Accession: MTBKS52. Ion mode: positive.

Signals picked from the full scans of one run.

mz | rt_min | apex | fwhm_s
570.690 | 17.99 | 1.1e1 | 4
174.957 | 17.99 | 1.0e1 | 5
210.925 | 18.00 | 5.1e1 | 9
139.971 | 18.00 | 4.7e1 | 6
350.869 | 18.00 | 2.8e1 | 3
206.436 | 18.00 | 1.8e1 | 9
387.819 | 18.00 | 1.4e1 | 4
507.742 | 18.00 | 1.2e1 | 3
213.888 | 18.00 | 1.1e1 | 5
309.845 | 18.01 | 2.8e1 | 7
187.966 | 18.01 | 1.7e1 | 4
235.952 | 18.01 | 1.4e1 | 2
105.958 | 18.01 | 1.3e1 | 3
336.862 | 18.02 | 2.0e1 | 9
538.714 | 18.02 | 1.2e1 | 4
533.727 | 18.02 | 1.0e1 | 4
338.846 | 18.03 | 4.9e1 | 7
185.964 | 18.03 | 4.1e1 | 9
133.971 | 18.03 | 2.3e1 | 9
415.752 | 18.03 | 2.0e1 | 4
310.850 | 18.04 | 5.1e1 | 7
165.449 | 18.04 | 4.4e1 | 19
125.472 | 18.04 | 2.3e1 | 6
146.975 | 18.04 | 1.8e1 | 6
304.881 | 18.04 | 1.7e1 | 4
176.978 | 18.04 | 1.1e1 | 6
138.999 | 18.04 | 1.1e1 | 6
484.790 | 18.04 | 1.1e1 | 5
138.971 | 18.04 | 9.1e0 | 4
386.835 | 18.05 | 3.2e1 | 8
201.006 | 18.05 | 1.7e1 | 4
134.477 | 18.05 | 1.6e1 | 15
110.519 | 18.05 | 2.0e1 | 10
117.940 | 18.05 | 1.7e1 | 4
187.961 | 18.05 | 1.3e1 | 6
428.786 | 18.05 | 1.2e1 | 4
126.963 | 18.07 | 2.0e1 | 12
155.992 | 18.07 | 1.9e1 | 3
416.744 | 18.07 | 1.6e1 | 6
311.853 | 18.07 | 1.3e1 | 5
184.979 | 18.08 | 2.6e1 | 4
169.979 | 18.10 | 3.1e1 | 5
185.923 | 18.10 | 2.7e1 | 6
195.915 | 18.10 | 1.1e1 | 6
275.893 | 18.10 | 3.0e1 | 7
112.018 | 18.10 | 1.9e1 | 15
124.958 | 18.10 | 1.0e1 | 6
287.894 | 18.11 | 4.7e1 | 5
414.745 | 18.11 | 4.7e1 | 4
131.970 | 18.11 | 3.3e1 | 6
129.956 | 18.11 | 1.3e1 | 6
439.772 | 18.11 | 1.1e1 | 8
410.789 | 18.12 | 2.6e1 | 4
183.990 | 18.12 | 1.7e1 | 2
211.929 | 18.12 | 1.2e1 | 6
338.849 | 18.13 | 4.7e1 | 6
455.770 | 18.13 | 1.8e1 | 7
236.946 | 18.13 | 1.7e1 | 8
147.971 | 18.14 | 2.9e1 | 4
572.683 | 18.14 | 1.4e1 | 3
288.890 | 18.14 | 1.2e1 | 2
263.870 | 18.15 | 2.9e1 | 4
153.945 | 18.15 | 1.8e1 | 5
143.963 | 18.16 | 3.6e1 | 8
140.958 | 18.16 | 1.4e1 | 5
164.454 | 18.16 | 1.2e1 | 5
108.961 | 18.16 | 1.0e1 | 4
310.854 | 18.16 | 4.6e1 | 6
156.970 | 18.16 | 2.2e1 | 8
453.773 | 18.16 | 1.9e1 | 4
131.932 | 18.16 | 1.5e1 | 4
166.449 | 18.16 | 1.2e1 | 9
155.994 | 18.18 | 2.0e1 | 3
285.902 | 18.18 | 9.7e0 | 7
451.791 | 18.18 | 9.4e0 | 3
300.901 | 18.18 | 9.1e0 | 5
115.967 | 18.19 | 3.7e1 | 13
259.886 | 18.19 | 3.4e1 | 5
241.885 | 18.19 | 3.0e1 | 7
398.756 | 18.19 | 1.2e1 | 6
158.002 | 18.19 | 1.1e1 | 3
140.992 | 18.19 | 1.0e1 | 6
139.019 | 18.19 | 1.0e1 | 3
131.975 | 18.20 | 1.7e1 | 8
100.507 | 18.20 | 1.6e1 | 7
408.788 | 18.21 | 4.2e1 | 11
310.849 | 18.21 | 3.5e1 | 8
275.890 | 18.21 | 1.7e1 | 8
169.983 | 18.21 | 1.7e1 | 3
276.902 | 18.21 | 2.4e1 | 7
144.937 | 18.22 | 1.7e1 | 9
117.962 | 18.22 | 1.3e1 | 6
414.746 | 18.23 | 4.2e1 | 4
171.996 | 18.23 | 2.1e1 | 6
453.766 | 18.23 | 1.5e1 | 5
385.825 | 18.23 | 1.3e1 | 6
110.517 | 18.23 | 9.7e0 | 6
293.849 | 18.24 | 4.9e1 | 23
398.764 | 18.25 | 1.4e1 | 4
412.752 | 18.25 | 1.3e1 | 6
263.872 | 18.27 | 3.3e1 | 8
235.868 | 18.27 | 1.2e1 | 4
125.967 | 18.27 | 9.4e0 | 10
145.937 | 18.27 | 4.1e1 | 6
244.876 | 18.27 | 1.5e1 | 6
169.980 | 18.27 | 1.4e1 | 4
117.938 | 18.28 | 3.0e1 | 6
453.782 | 18.28 | 1.2e1 | 2
180.992 | 18.28 | 1.0e1 | 3
143.962 | 18.29 | 5.0e1 | 18
338.847 | 18.30 | 3.9e1 | 6
100.935 | 18.30 | 1.1e1 | 6
276.902 | 18.32 | 1.4e1 | 5
234.950 | 18.34 | 3.0e1 | 8
165.451 | 18.34 | 1.5e1 | 7
140.999 | 18.34 | 1.3e1 | 4
163.940 | 18.35 | 9.1e0 | 4
310.850 | 18.37 | 2.3e1 | 12
408.792 | 18.38 | 2.2e1 | 5
100.510 | 18.39 | 1.4e1 | 7
338.849 | 18.40 | 2.9e1 | 3
363.785 | 18.40 | 1.4e1 | 5
410.771 | 18.41 | 1.3e1 | 7
129.959 | 18.41 | 1.0e1 | 4
140.956 | 18.42 | 1.1e1 | 4
275.886 | 18.43 | 1.3e1 | 3
159.968 | 18.43 | 3.4e1 | 9
412.757 | 18.43 | 9.3e0 | 7
275.892 | 18.44 | 1.5e1 | 6
195.921 | 18.44 | 1.3e1 | 10
137.968 | 18.44 | 1.2e1 | 9
191.929 | 18.44 | 9.2e0 | 5
135.946 | 18.45 | 2.3e1 | 3
131.970 | 18.45 | 1.2e1 | 9
415.751 | 18.45 | 1.1e1 | 10
144.936 | 18.46 | 9.6e0 | 5
235.878 | 18.47 | 1.9e1 | 4
234.952 | 18.47 | 1.5e1 | 4
135.949 | 18.48 | 2.7e1 | 8
414.743 | 18.49 | 2.2e1 | 5
163.943 | 18.49 | 1.4e1 | 12
453.788 | 18.49 | 1.0e1 | 4
139.970 | 18.50 | 4.8e1 | 6
139.025 | 18.50 | 1.0e1 | 8
140.964 | 18.51 | 1.3e1 | 6
217.860 | 18.51 | 1.1e1 | 2
236.950 | 18.51 | 9.1e0 | 3
114.965 | 18.52 | 2.9e1 | 6
408.800 | 18.52 | 1.7e1 | 4
159.972 | 18.53 | 2.3e1 | 4
241.890 | 18.53 | 2.0e1 | 6
107.952 | 18.55 | 1.5e1 | 4
146.943 | 18.56 | 2.3e1 | 8
154.968 | 18.56 | 1.8e1 | 7
262.862 | 18.57 | 1.4e1 | 7
217.864 | 18.57 | 1.2e1 | 4
234.955 | 18.59 | 1.3e1 | 4
116.954 | 18.59 | 1.1e1 | 3
159.970 | 18.60 | 2.1e1 | 7
100.930 | 18.60 | 1.6e1 | 9
135.945 | 18.60 | 2.3e1 | 7
414.747 | 18.60 | 1.7e1 | 11
338.845 | 18.60 | 1.7e1 | 9
156.967 | 18.60 | 1.1e1 | 8
145.936 | 18.62 | 4.3e1 | 4
186.957 | 18.64 | 3.3e1 | 5
111.024 | 18.64 | 9.5e0 | 4
163.943 | 18.65 | 1.9e1 | 8
111.969 | 18.65 | 2.0e1 | 9
139.968 | 18.66 | 3.6e1 | 3
142.964 | 18.68 | 3.7e1 | 10
101.964 | 18.69 | 9.6e0 | 4
111.028 | 18.70 | 1.1e1 | 4
363.788 | 18.70 | 1.0e1 | 9
146.943 | 18.72 | 2.4e1 | 4
100.934 | 18.73 | 2.3e1 | 20
139.026 | 18.73 | 1.3e1 | 5
116.950 | 18.73 | 1.0e1 | 3
236.946 | 18.74 | 1.1e1 | 4
145.932 | 18.76 | 4.0e1 | 12
139.967 | 18.77 | 3.3e1 | 4
112.955 | 18.78 | 9.7e0 | 5
137.965 | 18.79 | 1.4e1 | 3
291.862 | 18.79 | 1.0e1 | 6
408.786 | 18.81 | 1.7e1 | 4
111.975 | 18.81 | 1.4e1 | 3
246.863 | 18.82 | 1.8e1 | 6
195.913 | 18.82 | 1.3e1 | 4
143.960 | 18.83 | 4.4e1 | 6
263.867 | 18.83 | 2.2e1 | 5
145.936 | 18.84 | 5.0e1 | 4
186.957 | 18.84 | 3.1e1 | 9
310.853 | 18.84 | 1.0e1 | 5
146.941 | 18.85 | 3.2e1 | 28
142.966 | 18.85 | 2.3e1 | 5
235.876 | 18.85 | 1.3e1 | 5
135.947 | 18.86 | 3.8e1 | 15
163.944 | 18.86 | 2.0e1 | 9
101.964 | 18.86 | 1.3e1 | 3
112.961 | 18.86 | 1.2e1 | 13
